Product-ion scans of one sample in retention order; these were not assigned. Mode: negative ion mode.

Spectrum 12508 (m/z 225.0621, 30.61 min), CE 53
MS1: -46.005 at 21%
61.9883 <100>
91.9923 <68>
109.8518 <44>
135.8311 <44>

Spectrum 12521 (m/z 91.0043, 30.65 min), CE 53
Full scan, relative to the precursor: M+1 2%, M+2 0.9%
51.8931 <80>
52.6840 <100>
54.4715 <81>
62.4315 <96>
65.2527 <88>
70.0870 <95>

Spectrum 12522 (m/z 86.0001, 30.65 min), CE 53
52.8085 <4>
53.2932 <4>
58.9161 <4>
73.7271 <4>
86.0001 <100>

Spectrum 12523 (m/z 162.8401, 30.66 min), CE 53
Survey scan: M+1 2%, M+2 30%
61.9883 <100>
162.8406 <33>

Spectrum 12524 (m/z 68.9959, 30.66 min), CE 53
53.1834 <93>
60.5630 <89>
62.9172 <86>
65.5045 <87>
65.5618 <100>

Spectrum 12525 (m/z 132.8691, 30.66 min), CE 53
68.9958 <100>
71.0140 <19>
78.9598 <6>
91.9885 <7>
112.9871 <15>
115.0049 <32>
132.8691 <67>

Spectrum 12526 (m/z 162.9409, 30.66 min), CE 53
61.9884 <100>

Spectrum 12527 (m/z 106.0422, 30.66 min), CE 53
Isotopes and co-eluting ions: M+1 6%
66.7520 <94>
91.9895 <100>

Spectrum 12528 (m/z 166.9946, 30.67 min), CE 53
62.9082 <14>
68.9958 <100>
91.9894 <18>
91.9939 <15>
115.8694 <15>
116.1443 <14>

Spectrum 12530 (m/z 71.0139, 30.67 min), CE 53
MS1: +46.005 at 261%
53.0031 <11>
54.4590 <10>
60.1781 <10>
71.0139 <100>

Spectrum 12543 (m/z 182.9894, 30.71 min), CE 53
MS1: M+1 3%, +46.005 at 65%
68.9959 <100>
112.9871 <26>

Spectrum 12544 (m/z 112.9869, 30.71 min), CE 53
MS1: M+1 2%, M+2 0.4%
68.9959 <100>

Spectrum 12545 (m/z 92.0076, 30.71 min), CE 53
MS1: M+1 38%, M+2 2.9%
52.9136 <70>
62.3987 <83>
65.7130 <100>

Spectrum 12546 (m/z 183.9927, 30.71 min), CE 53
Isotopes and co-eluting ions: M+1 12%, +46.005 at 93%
68.9958 <100>
69.9992 <52>
112.9871 <10>
113.9902 <20>

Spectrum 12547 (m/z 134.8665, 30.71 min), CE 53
65.0146 <18>
68.0609 <9>
91.9907 <23>
92.0261 <47>
110.0350 <11>
134.8668 <100>

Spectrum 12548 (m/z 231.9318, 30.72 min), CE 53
61.9883 <100>
66.0007 <8>
91.9903 <18>
99.9266 <15>
217.8145 <9>
222.9452 <10>

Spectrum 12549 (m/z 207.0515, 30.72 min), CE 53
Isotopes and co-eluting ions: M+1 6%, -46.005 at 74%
61.9883 <100>
135.8823 <25>
154.9509 <23>
177.7981 <33>

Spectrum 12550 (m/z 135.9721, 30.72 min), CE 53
61.9883 <100>
64.9870 <5>
70.0564 <5>
91.9933 <7>
135.9720 <23>

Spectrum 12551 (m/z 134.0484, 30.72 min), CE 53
55.9415 <17>
56.8972 <21>
90.0109 <27>
107.0377 <32>
134.0489 <100>

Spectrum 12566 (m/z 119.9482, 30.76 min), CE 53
61.9883 <100>

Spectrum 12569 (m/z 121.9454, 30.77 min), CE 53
61.9883 <100>

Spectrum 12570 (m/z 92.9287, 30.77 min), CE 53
64.0069 <27>
65.0145 <99>
65.9988 <33>
92.9289 <100>

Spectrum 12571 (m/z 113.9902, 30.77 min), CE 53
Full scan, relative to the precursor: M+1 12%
61.9890 <24>
62.8856 <22>
68.9960 <77>
69.9993 <100>
91.9919 <33>

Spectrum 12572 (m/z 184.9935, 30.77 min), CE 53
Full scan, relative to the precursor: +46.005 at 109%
68.9957 <100>
111.2321 <19>
172.4558 <19>

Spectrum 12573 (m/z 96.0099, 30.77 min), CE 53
50.0034 <53>
55.2844 <10>
68.0143 <100>
84.3688 <13>
86.1860 <13>
96.0101 <32>

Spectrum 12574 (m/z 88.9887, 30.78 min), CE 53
52.9885 <100>
56.6568 <69>
59.5819 <80>
60.3085 <94>

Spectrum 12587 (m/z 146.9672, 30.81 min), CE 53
61.9883 <100>

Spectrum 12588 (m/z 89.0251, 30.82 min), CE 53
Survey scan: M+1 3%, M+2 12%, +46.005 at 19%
77.1445 <6>
84.5976 <5>
86.7273 <6>
87.2371 <7>
89.0251 <100>

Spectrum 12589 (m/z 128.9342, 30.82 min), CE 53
79.5767 <10>
84.9436 <100>
91.9912 <16>
101.7732 <11>

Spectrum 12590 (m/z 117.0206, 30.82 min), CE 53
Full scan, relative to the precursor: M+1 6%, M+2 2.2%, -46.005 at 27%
73.0297 <100>
90.0110 <12>
99.9267 <59>
117.0213 <25>

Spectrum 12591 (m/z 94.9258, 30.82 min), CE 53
59.4882 <33>
63.8725 <28>
73.6509 <29>
77.2253 <34>
84.9081 <28>
90.5620 <29>
90.6490 <29>
91.9912 <31>
94.9261 <100>

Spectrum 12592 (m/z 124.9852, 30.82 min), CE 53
61.9882 <100>
96.9611 <11>

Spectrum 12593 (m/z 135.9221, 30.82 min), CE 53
57.1153 <7>
61.9883 <100>
63.3092 <6>
76.4220 <5>
91.9925 <7>

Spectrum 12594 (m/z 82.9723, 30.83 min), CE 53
62.5440 <100>

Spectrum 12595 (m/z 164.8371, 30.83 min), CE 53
61.9884 <56>
91.9905 <68>
97.9768 <32>
164.8372 <100>

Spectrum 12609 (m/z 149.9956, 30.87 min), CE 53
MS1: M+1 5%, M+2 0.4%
56.9536 <14>
91.9916 <21>
94.9147 <17>
106.0061 <36>
107.0570 <16>
149.9960 <100>

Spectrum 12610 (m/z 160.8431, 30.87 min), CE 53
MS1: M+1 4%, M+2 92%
83.0023 <9>
129.8297 <10>
145.9005 <9>
160.8434 <100>

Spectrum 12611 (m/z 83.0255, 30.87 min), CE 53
58.4115 <7>
83.0256 <100>

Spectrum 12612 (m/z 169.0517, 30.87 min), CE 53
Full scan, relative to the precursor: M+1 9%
54.9925 <79>
58.0569 <75>
83.0143 <100>
164.8960 <87>

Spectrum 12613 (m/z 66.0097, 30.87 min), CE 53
51.4750 <1>
62.3821 <1>
66.0098 <100>

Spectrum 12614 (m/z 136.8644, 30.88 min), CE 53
65.9987 <46>
79.9579 <44>
93.0353 <44>
136.8650 <100>

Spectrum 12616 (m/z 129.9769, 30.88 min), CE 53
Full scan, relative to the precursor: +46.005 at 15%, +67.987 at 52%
61.9885 <100>
63.9584 <10>
69.9344 <10>
79.9761 <13>
106.0546 <12>

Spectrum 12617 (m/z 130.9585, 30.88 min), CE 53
50.0510 <44>
72.9225 <45>
91.9902 <100>
117.0242 <52>

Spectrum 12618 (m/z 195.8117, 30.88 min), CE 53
61.9884 <62>
66.9234 <26>
91.9910 <35>
116.9254 <27>
132.8360 <30>
160.8435 <100>
195.8113 <43>

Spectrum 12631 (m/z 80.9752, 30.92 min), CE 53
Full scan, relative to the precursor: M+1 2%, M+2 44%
50.1462 <100>
54.5498 <86>
75.7833 <92>

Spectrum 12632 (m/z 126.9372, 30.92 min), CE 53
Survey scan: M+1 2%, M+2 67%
50.0326 <6>
58.8207 <6>
63.8637 <6>
65.1744 <6>
66.1781 <5>
71.2888 <6>
79.5970 <6>
82.9467 <100>

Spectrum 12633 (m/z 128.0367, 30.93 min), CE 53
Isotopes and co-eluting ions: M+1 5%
51.1927 <12>
53.7367 <13>
59.5004 <13>
71.1965 <14>
74.7434 <14>
91.9898 <21>
91.9947 <15>
128.0368 <100>

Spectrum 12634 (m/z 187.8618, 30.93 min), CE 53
61.9884 <100>
91.9882 <12>
91.9932 <10>
141.8693 <40>
148.1236 <9>
159.8800 <32>

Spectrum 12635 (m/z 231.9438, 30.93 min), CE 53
55.6516 <7>
56.5277 <7>
57.7976 <6>
61.9884 <100>
83.1891 <7>
96.2481 <8>
99.9266 <16>
107.2766 <8>

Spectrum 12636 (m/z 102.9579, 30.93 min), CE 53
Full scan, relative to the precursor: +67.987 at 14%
52.4860 <43>
61.9885 <100>
65.7083 <39>
70.6776 <35>
74.8909 <39>
91.9934 <51>

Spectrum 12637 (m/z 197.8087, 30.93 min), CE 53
61.9883 <100>
91.9924 <57>
160.8434 <68>
162.8401 <80>

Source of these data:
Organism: Mus musculus
Mass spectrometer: Thermo Q Exactive Orbitrap
Sample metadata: time: 4 h after injection; treatment: vehicle (saline); material: duodenum intestinal content; chromatography: HILIC; Merck SeQuant ZIC-HILIC (150 x 2.1 mm, 5 µm); treatment group: Vehicle; sample source: Intestinal content
Study: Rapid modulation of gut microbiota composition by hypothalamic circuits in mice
